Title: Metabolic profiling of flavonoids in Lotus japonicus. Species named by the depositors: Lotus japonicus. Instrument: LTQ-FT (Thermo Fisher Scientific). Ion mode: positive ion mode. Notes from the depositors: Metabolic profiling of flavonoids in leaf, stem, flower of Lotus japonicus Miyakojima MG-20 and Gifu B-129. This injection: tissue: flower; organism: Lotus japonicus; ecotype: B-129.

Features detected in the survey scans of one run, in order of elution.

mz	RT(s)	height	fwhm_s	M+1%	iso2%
321.1000	878	7.5e4	7	-	-
284.0752	881	2.6e4	8	-	-
273.0955	884	2.6e4	9	18	-
469.3557	885	9.2e4	45	-	-
252.2179	885	5.2e4	17	-	-
295.2684	885	3.4e4	16	-	-
496.1254	888	2.4e4	10	-	-
321.6018	889	9.2e4	7	-	-
322.0980	890	3.4e4	7	29	-
287.1630	895	2.6e4	36	-	-
250.2103	896	4.5e4	22	-	-
322.0996	896	3.4e4	4	-	-
273.0955	897	3.4e4	27	-	-
321.6018	900	1.2e5	11	-	-
252.2179	900	4.9e4	13	-	-
275.1112	900	3.5e4	6	-	-
253.1291	901	2.6e4	5	-	-
270.1557	902	3.0e4	6	-	-
272.1924	904	3.3e4	5	-	-
284.0997	904	2.6e4	4	-	-
270.1557	905	7.4e4	3	-	-
669.1884	905	3.2e4	15	25	-
267.2370	905	2.6e4	7	-	-
814.9920	907	3.7e4	22	-	-
816.9893	907	3.5e4	20	-	-
525.2178	907	3.5e4	11	25	22
664.2327	907	3.5e4	14	27	-
527.2333	908	1.3e5	7	18	-
573.2227	908	9.5e4	8	44	-
252.2179	908	5.0e4	9	-	-
284.1000	908	1.1e5	4	-	-
253.1292	908	1.0e5	7	13	-
270.1558	908	1.0e5	6	9	-
272.1925	911	3.0e4	7	-	-
322.0980	912	1.0e5	18	39	-
295.2684	912	4.0e4	30	-	-
417.1323	913	6.6e4	6	26	-
320.5971	914	3.9e4	6	-	-
644.7013	914	3.2e4	11	-	-
445.2001	914	3.1e4	8	42	-
424.1765	914	2.3e4	6	-	-
446.1534	915	7.6e4	8	32	-
252.2179	915	4.9e4	6	-	-
320.5987	915	3.6e4	6	-	-
453.1613	916	7.9e4	6	28	-
267.2370	916	2.3e4	11	-	-
387.0488	917	4.2e4	9	-	-
629.1153	917	4.0e4	6	-	-
930.3002	919	2.3e4	7	45	-
250.2103	920	4.0e4	4	-	-
383.1464	921	1.3e5	8	17	-
664.2326	921	3.2e4	8	28	-
669.1882	921	3.1e4	8	25	-
272.1924	922	3.3e4	18	-	-
391.2859	923	2.4e4	161	-	-
300.1064	928	2.5e4	5	-	-
287.1631	928	2.4e4	47	-	-
299.0861	928	2.3e4	5	-	-
277.1041	932	4.6e4	9	14	-
272.1924	932	3.7e4	13	-	-
267.2370	932	2.6e4	15	-	-
300.1065	933	7.6e4	5	-	-
299.0862	934	3.8e4	8	-	-
252.2179	936	5.9e4	21	-	-
278.1246	936	3.7e4	5	-	-
295.1512	937	9.8e4	9	10	-
435.6569	937	5.0e4	8	30	-
572.2692	937	4.0e4	8	20	-
272.1616	937	3.8e4	5	13	-
712.7754	937	3.8e4	7	67	-
447.6405	937	2.4e4	8	-	-
300.1066	938	1.5e5	7	11	-
577.2245	938	1.4e5	8	22	-
555.2425	938	7.8e4	8	23	-
574.2161	938	4.8e4	7	59	-
440.1784	938	3.9e4	7	-	-
586.1997	938	2.4e4	7	39	-
297.0981	939	4.6e4	7	30	-
250.2104	942	4.5e4	23	-	-
796.2761	946	2.5e4	12	34	-
250.2104	949	4.3e4	10	-	-
814.9927	950	8.7e4	12	29	97
818.9869	950	4.5e4	12	30	31
812.9953	951	3.6e4	12	36	-
286.0933	952	2.5e4	8	-	-
781.2656	953	7.6e4	12	29	10
577.2246	954	9.1e4	8	23	-
803.2478	954	2.8e4	13	39	-
316.0807	954	2.7e4	10	-	-
555.2425	955	9.5e4	7	25	-
278.1246	955	4.8e4	8	12	-
630.2040	957	4.7e4	9	26	-
608.2220	957	3.9e4	8	26	-
670.1357	957	2.3e4	8	-	-
252.2180	965	6.0e4	8	-	-
705.1657	965	3.0e4	10	30	-
1045.2186	965	2.4e4	7	52	-
1029.2473	965	2.3e4	9	47	-
661.2013	966	9.8e4	7	32	-
723.1152	966	5.8e4	8	27	42
680.1748	966	4.0e4	7	66	-
1053.2141	966	2.7e4	7	36	40
845.2239	966	2.7e4	7	78	-
975.4694	966	2.3e4	13	99	-
678.2278	967	1.5e5	7	29	6
515.1260	967	4.7e4	7	39	-
369.0599	967	4.4e4	14	13	-
350.0773	967	3.5e4	9	37	-
331.1038	967	3.3e4	10	-	-
939.3828	967	3.3e4	12	47	14
499.1472	967	3.2e4	7	23	-
715.1211	967	2.9e4	10	37	-
467.0769	967	2.5e4	12	-	-
475.0712	968	3.1e4	10	-	-
266.2336	974	1.6e5	29	14	-
312.1089	979	5.2e4	4	-	-
272.1925	980	4.2e4	45	-	-
295.2684	981	4.4e4	9	10	-
312.1091	983	1.4e5	7	13	-
353.1359	983	7.5e4	8	18	-
265.1404	983	2.9e4	4	-	-
252.2180	985	6.2e4	29	-	-
559.2165	985	4.2e4	7	-	-
267.0871	985	2.4e4	4	-	-
814.9933	986	6.4e4	19	28	90
538.1302	986	5.9e4	11	22	-
818.9874	986	3.6e4	18	-	-
286.0699	986	3.0e4	4	-	-
812.9960	986	2.8e4	10	29	-
271.0992	987	5.6e4	4	-	-
303.1063	987	4.5e4	6	-	-
397.0602	987	3.1e4	19	24	-
266.2337	988	1.6e5	9	-	-
811.9245	988	2.9e4	21	-	-
267.0874	989	4.5e4	14	-	-
402.6243	989	4.4e4	14	-	-
390.6410	990	9.6e4	14	-	-
299.0751	990	3.1e4	8	-	-
637.7325	990	2.4e4	5	-	-
786.2941	991	3.9e4	10	35	-
795.2412	991	3.5e4	10	-	-
766.2877	991	3.0e4	9	-	-
579.1741	991	2.8e4	15	-	-
410.1677	992	1.2e5	8	19	-
512.2478	992	1.1e5	8	22	-
286.0700	992	8.5e4	8	-	-
884.8575	992	8.1e4	8	90	-
533.1770	992	2.8e4	9	-	-
289.1408	992	2.4e4	9	-	-
773.3164	992	2.4e4	6	66	-
645.7349	993	1.5e5	8	55	-
527.1764	993	1.3e5	9	46	-
286.1293	993	1.1e5	3	-	-
773.2863	993	8.5e4	8	58	-
528.1755	993	7.8e4	9	42	-
769.2883	993	6.0e4	7	62	-
548.1330	993	5.5e4	12	23	-
250.2104	993	4.5e4	13	-	-
629.7601	993	3.3e4	10	59	-
293.1720	993	2.6e4	10	-	-
768.7847	993	2.6e4	8	-	-
810.9211	993	1.4e5	447	-	-
539.1858	993	6.9e4	12	28	-
398.6272	993	4.2e4	13	39	-
645.2305	993	3.8e4	8	-	-
396.1520	993	3.7e4	7	-	-
391.1426	993	3.5e4	12	-	-
403.6228	994	2.5e4	13	-	-
287.1330	995	8.2e4	3	-	-
652.7540	995	2.9e4	5	-	-
253.1168	996	1.2e5	3	14	-
308.1117	996	2.6e4	7	-	-
252.2179	997	6.5e4	10	-	-
534.3299	999	7.2e4	7	23	-
276.1929	1002	4.0e4	8	-	-
461.2627	1003	7.0e4	7	18	-
465.3093	1003	3.1e4	9	25	-
499.2189	1003	2.7e4	7	-	-
318.2399	1005	5.6e4	4	-	-
320.1354	1006	2.8e4	8	-	-
318.2401	1007	1.0e5	6	16	-
469.3558	1011	1.3e5	27	30	-
285.0842	1011	3.9e4	10	-	-
250.2104	1019	3.4e4	10	-	-
252.2179	1023	5.4e4	8	-	-
272.1924	1024	3.7e4	12	-	-
295.2684	1025	4.6e4	8	-	-
250.2103	1029	4.2e4	9	-	-
252.2179	1031	5.8e4	10	-	-
253.1192	1032	3.9e4	9	15	-
295.2684	1033	4.4e4	10	-	-
272.1924	1035	4.2e4	15	-	-
271.0757	1035	3.9e4	8	12	-
444.1495	1035	3.2e4	10	-	-
374.1096	1038	2.9e4	14	-	-
439.1941	1038	2.3e4	11	-	-
540.6148	1038	2.3e4	66	75	-
250.2103	1040	4.1e4	12	-	-
252.2179	1043	6.1e4	12	-	-
272.1925	1047	4.1e4	3	8	-
336.3122	1049	3.8e4	18	-	-
295.2684	1050	4.6e4	18	-	-
272.1924	1050	4.4e4	14	7	-
505.3635	1050	2.6e4	64	-	-
272.1924	1056	4.9e4	14	-	-
250.2103	1056	4.2e4	11	-	-
252.2179	1057	6.5e4	12	-	-
252.2179	1060	6.4e4	15	-	-
295.2684	1060	4.6e4	10	-	-
811.4228	1064	5.3e4	444	-	-
250.2104	1064	4.0e4	8	8	-
381.0372	1065	2.3e4	279	-	-
611.1424	1066	2.5e4	12	38	-
272.1924	1068	4.3e4	10	-	-
282.0959	1068	3.1e4	5	-	-
250.2103	1069	4.3e4	6	-	-
277.1405	1069	2.4e4	9	-	-
267.2369	1070	2.6e4	5	-	-
279.1560	1071	4.1e4	3	-	-
282.0959	1071	3.2e4	5	-	-
543.2186	1073	4.2e4	7	-	-
262.1295	1076	8.3e4	5	12	-
370.0491	1076	3.1e4	13	-	-
431.1793	1077	4.2e4	8	-	-
427.2095	1077	3.4e4	9	-	-
523.2525	1077	8.0e4	7	20	-
300.0857	1077	5.9e4	6	-	-
424.1833	1077	5.7e4	7	16	-
272.6177	1077	4.0e4	7	21	-
567.2172	1077	3.9e4	8	-	-
680.7740	1077	2.9e4	7	76	-
542.2261	1078	1.6e5	7	49	-
672.7879	1078	1.1e5	7	61	-
554.2096	1078	6.3e4	8	59	-
285.1150	1078	5.6e4	6	-	-
561.2087	1078	5.3e4	8	23	-
550.2125	1078	4.8e4	8	47	-
423.6478	1078	3.9e4	9	28	-
684.7713	1078	3.9e4	7	60	-
803.3498	1078	3.8e4	5	63	-
870.4079	1078	3.7e4	11	64	-
307.1877	1078	3.2e4	8	-	-
419.6509	1078	3.2e4	8	30	-
272.6189	1078	3.1e4	9	27	-
411.6645	1079	7.7e4	8	37	-
281.1032	1079	5.2e4	10	26	-
284.1087	1079	2.7e4	6	-	-
576.1643	1079	2.6e4	9	-	-
376.0342	1079	2.3e4	22	-	-
252.2180	1080	6.7e4	18	-	-
250.2104	1080	5.1e4	9	-	-
549.1777	1080	2.9e4	9	28	-
295.2691	1083	3.9e4	3	-	-
272.1924	1084	3.8e4	10	-	-
1125.6923	1084	2.9e4	65	-	-
1124.6896	1087	7.6e4	122	-	-
282.0956	1087	4.6e4	4	-	-
451.2803	1089	2.3e4	8	-	-
277.1406	1090	9.4e4	6	-	-
250.2104	1090	4.2e4	8	-	-
543.2195	1091	1.0e5	8	21	-
408.6414	1091	5.5e4	7	25	-
550.1790	1091	3.7e4	5	34	-
546.1818	1091	2.5e4	5	51	-
420.6247	1091	2.4e4	5	45	-
538.1955	1091	9.2e4	6	44	-
667.7500	1091	4.9e4	6	57	-
279.0879	1091	2.9e4	7	-	-
563.1867	1091	2.9e4	7	-	-
311.0753	1091	2.4e4	10	-	-
288.0550	1092	4.9e4	17	-	-
328.2134	1092	4.2e4	4	-	-
360.1981	1092	3.7e4	4	22	-
750.2919	1092	3.0e4	6	68	-
298.0702	1093	4.4e4	6	-	-
454.1739	1093	2.8e4	8	-	-
491.1822	1094	7.7e4	7	40	-
620.7369	1094	7.3e4	8	66	-
328.2135	1094	6.1e4	18	-	-
417.1530	1095	3.6e4	7	-	-
575.2492	1095	2.9e4	11	-	-
703.2776	1095	2.7e4	6	50	-
656.2634	1095	2.5e4	7	85	-
316.1771	1096	3.9e4	20	-	-
547.1629	1096	3.4e4	22	-	-
363.2662	1096	3.4e4	17	-	-
573.7230	1096	3.2e4	7	54	-
282.0931	1096	2.6e4	11	-	-
331.1670	1097	8.0e4	11	-	-
283.0996	1097	4.3e4	7	11	-
556.3671	1097	3.2e4	22	-	-
313.1410	1099	3.1e4	22	-	-
628.2220	1099	2.3e4	7	-	-
252.2182	1100	3.4e4	9	-	-
485.2159	1101	1.5e5	23	22	-
342.1176	1102	1.1e5	24	13	-
478.9891	1102	2.9e4	35	25	-
480.9864	1103	3.4e4	40	17	54
610.2875	1104	1.2e5	212	-	-
288.0549	1104	8.7e4	6	-	-
269.1120	1104	6.2e4	6	-	-
412.2099	1105	1.6e5	11	18	-
250.2105	1105	2.9e4	8	-	-
266.2338	1105	9.6e4	10	-	-
432.2251	1105	4.8e4	12	21	-
269.1120	1106	6.8e4	6	9	-
453.1349	1107	4.6e4	10	22	-
266.2337	1111	1.1e5	6	-	-
814.9937	1112	3.3e4	25	-	-
816.9906	1112	3.1e4	25	39	-
250.2104	1113	3.3e4	7	-	-
488.1688	1114	4.5e4	13	24	-
272.1924	1115	3.8e4	4	-	-
295.2685	1116	4.2e4	34	-	-
250.2104	1117	4.0e4	6	-	-
252.2180	1119	6.0e4	29	-	-
284.1115	1119	5.9e4	4	-	-
262.1292	1119	2.5e4	5	-	-
444.1496	1120	1.1e5	12	17	-
427.2093	1121	1.6e5	12	21	-
439.1942	1121	1.1e5	10	19	-
422.1676	1121	3.4e4	11	-	-
262.1295	1122	1.0e5	4	-	-
328.1405	1125	7.4e4	10	19	-
545.2345	1126	1.6e5	10	22	-
589.2634	1126	1.2e5	8	24	-
370.0491	1126	2.7e4	11	-	-
260.1139	1126	2.4e4	13	-	-
277.1405	1127	5.6e4	4	-	-
540.2790	1127	4.1e4	9	36	-
282.0959	1128	6.6e4	4	-	-
1125.6941	1129	2.3e4	38	-	-
260.1138	1131	1.6e5	4	-	-
540.2094	1132	2.5e4	7	43	-
409.6488	1132	2.3e4	4	-	-
301.1406	1133	3.8e4	4	-	-
298.0699	1133	3.6e4	4	-	-
368.0336	1133	2.8e4	10	-	-
538.2637	1135	1.2e5	10	28	-
539.1997	1135	7.2e4	25	53	-
252.2181	1135	5.4e4	8	-	-
669.2604	1135	4.0e4	8	52	-
551.1862	1135	3.6e4	8	32	45
519.2098	1136	1.1e5	4	-	-
680.7420	1136	2.6e4	5	-	-
279.0875	1136	4.6e4	6	-	-
547.1868	1136	3.0e4	15	54	-
261.1174	1138	8.9e4	6	8	-
541.1830	1138	2.7e4	8	-	-
425.1942	1138	1.1e5	21	23	-
536.2366	1138	5.9e4	5	25	-
928.3647	1138	2.9e4	20	-	-
542.1948	1139	2.4e4	7	-	-
282.0930	1140	7.5e4	7	-	-
250.2105	1140	5.0e4	13	-	-
541.2243	1140	2.7e4	5	-	-
558.1815	1140	2.6e4	23	-	-
671.2606	1141	3.4e4	18	-	-
260.1098	1141	2.7e4	14	-	-
1064.4005	1141	2.6e4	16	80	-
1069.9008	1141	2.5e4	6	-	-
935.8475	1141	2.4e4	19	-	-
1054.4701	1141	2.4e4	15	-	-
283.0995	1142	1.5e5	7	11	-
280.1403	1142	5.9e4	5	-	-
581.1442	1142	5.3e4	21	-	-
868.3940	1142	3.0e4	26	-	-
541.1919	1143	1.3e5	11	21	-
681.7314	1143	1.0e5	19	-	-
552.1764	1143	1.0e5	20	-	-
938.8427	1143	6.6e4	18	-	-
268.1247	1143	5.7e4	18	-	-
1037.9423	1143	3.8e4	6	67	-
306.1756	1143	3.3e4	16	-	-
800.3137	1143	2.8e4	18	-	-
1185.9676	1143	2.7e4	5	-	-
1057.9248	1143	2.7e4	17	-	-
279.1450	1143	2.6e4	19	-	-
441.2105	1143	2.5e4	10	-	-
551.1770	1144	1.5e5	21	-	-
539.2485	1144	6.1e4	12	28	-
940.8425	1144	4.4e4	16	-	-
268.1259	1144	4.4e4	17	-	-
660.7552	1144	3.5e4	15	-	-
446.1658	1144	3.4e4	12	-	-
270.5999	1144	3.2e4	20	-	-
541.1846	1144	3.2e4	15	-	-
812.2887	1144	2.5e4	19	-	-
298.0702	1145	1.4e5	25	14	-
926.8595	1145	1.4e5	18	45	-
668.7530	1145	1.3e5	19	-	-
1056.4144	1145	7.5e4	17	115	-
935.3474	1145	4.1e4	18	-	-
1069.4009	1145	2.9e4	17	78	-
809.8199	1145	2.4e4	21	-	-
261.1174	1146	1.4e5	7	-	-
676.2378	1146	1.2e5	19	-	-
939.3446	1146	6.6e4	16	-	-
675.2315	1146	4.8e4	20	-	-
1045.9537	1146	3.1e4	13	104	-
